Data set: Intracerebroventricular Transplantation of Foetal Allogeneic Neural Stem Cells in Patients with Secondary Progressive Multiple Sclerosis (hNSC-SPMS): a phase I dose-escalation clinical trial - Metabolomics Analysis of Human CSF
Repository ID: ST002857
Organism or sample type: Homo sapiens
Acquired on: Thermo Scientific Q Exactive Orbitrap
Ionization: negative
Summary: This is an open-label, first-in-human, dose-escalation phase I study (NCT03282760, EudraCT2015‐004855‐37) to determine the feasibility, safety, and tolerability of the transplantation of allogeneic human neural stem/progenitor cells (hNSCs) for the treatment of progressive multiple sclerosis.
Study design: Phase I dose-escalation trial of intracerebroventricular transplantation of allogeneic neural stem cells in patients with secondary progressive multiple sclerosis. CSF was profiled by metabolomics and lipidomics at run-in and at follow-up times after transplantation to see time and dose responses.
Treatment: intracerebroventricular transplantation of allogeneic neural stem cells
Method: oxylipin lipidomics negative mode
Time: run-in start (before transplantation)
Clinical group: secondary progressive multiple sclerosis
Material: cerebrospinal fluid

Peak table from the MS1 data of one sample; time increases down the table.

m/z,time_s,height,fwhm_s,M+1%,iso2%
234.1247,86,3.6e4,63,-,-
150.9819,86,3.5e4,28,-,-
237.1244,86,2.0e4,5,-,-
146.9377,87,1.5e5,68,-,-
236.1404,87,4.8e4,65,-,-
155.8924,87,2.2e4,13,-,-
221.1293,87,2.0e4,6,-,-
146.0238,88,4.8e4,9,-,-
179.0707,88,2.2e4,29,-,-
216.1238,88,3.9e4,146,-,-
132.9223,89,6.9e4,84,-,-
357.9485,89,6.6e4,6,-,-
291.8848,89,3.2e4,13,-,-
284.9555,89,3.1e4,6,-,-
248.1405,89,3.1e4,64,-,-
283.9480,89,2.9e4,6,-,-
447.9178,89,2.5e4,4,-,-
328.9949,89,3.8e4,6,-,-
273.1358,89,2.3e4,4,-,-
215.0221,89,2.1e4,4,-,-
411.9589,90,2.0e5,6,17,-
300.9996,90,6.0e4,6,-,-
403.9721,90,3.7e4,6,-,-
255.1351,90,3.4e4,67,-,-
255.9528,90,3.3e4,6,-,-
469.9415,90,3.0e4,4,-,-
214.0246,90,2.6e4,4,-,-
199.1083,90,2.4e4,31,-,-
150.9879,90,2.3e4,4,-,-
213.0253,90,2.7e5,6,-,-
312.9509,90,1.5e5,6,-,-
167.0193,90,1.4e5,6,-,-
311.9429,90,1.2e5,7,-,-
329.9534,90,1.2e5,6,-,-
315.9488,90,7.0e4,5,-,-
302.9957,90,5.8e4,6,-,-
479.9704,90,5.5e4,4,-,-
355.9691,90,4.5e4,7,-,-
210.1244,90,3.3e4,63,-,-
130.0498,90,3.0e4,53,-,-
303.9114,90,2.4e4,3,-,-
451.9239,90,2.1e4,4,-,-
257.1759,90,2.0e4,2,-,-
167.0818,91,1.0e5,69,-,-
301.9140,91,5.1e4,7,-,-
302.9219,91,3.8e4,5,-,-
347.9196,91,3.2e4,6,-,-
209.1291,91,2.9e4,45,-,-
345.9403,91,2.2e4,4,-,-
222.1246,91,4.6e4,67,-,-
172.0972,91,3.2e4,32,-,-
275.0008,91,2.6e4,4,-,-
172.0509,91,2.6e4,31,-,-
164.9562,91,5.6e4,62,-,-
131.0604,91,4.4e4,67,-,-
225.1242,91,3.5e4,55,-,-
252.1355,91,2.3e4,33,-,-
153.0660,92,9.5e4,69,-,-
136.8934,92,4.2e4,6,-,-
165.0185,92,2.6e4,12,-,-
229.1443,92,2.2e4,7,-,-
179.0930,93,3.4e4,65,-,-
266.1513,93,2.2e4,7,-,-
146.0813,93,3.9e4,53,-,-
112.9980,93,2.7e4,110,-,-
180.9233,94,2.6e4,23,-,-
170.0815,94,2.4e4,37,-,-
156.0769,94,2.2e4,28,-,-
193.0977,95,4.1e4,66,-,-
202.1080,95,2.9e4,60,-,-
250.1198,95,2.3e4,33,-,-
108.0442,96,6.6e4,73,-,-
297.9010,96,2.4e4,19,-,-
136.8932,96,3.4e4,2,-,-
256.1303,96,2.1e4,6,-,-
131.0702,96,2.3e5,19,-,-
102.9475,96,5.0e4,68,-,-
181.8968,96,2.7e4,37,-,-
181.0612,96,2.5e4,27,-,-
147.0290,96,2.4e4,10,-,-
177.1026,96,2.3e4,35,-,-
195.0882,96,2.3e4,22,-,-
181.0719,96,2.1e4,9,-,-
194.0930,97,1.2e5,65,-,-
197.0927,97,5.4e4,67,-,-
249.1357,97,3.0e4,63,-,-
257.9136,97,2.3e4,15,-,-
111.0551,97,5.4e4,68,-,-
171.0768,97,3.6e4,60,-,-
136.8931,98,3.6e4,3,-,-
162.8382,98,2.4e4,11,-,-
123.9453,98,2.1e4,7,-,-
207.1247,99,2.3e4,24,-,-
207.9308,100,1.3e5,54,-,-
239.9030,100,5.1e4,37,-,-
127.8691,100,3.4e4,24,-,-
285.0654,100,2.3e4,6,-,-
229.1443,100,2.0e4,9,-,-
183.0769,100,6.5e4,68,-,-
158.0351,100,2.3e4,25,-,-
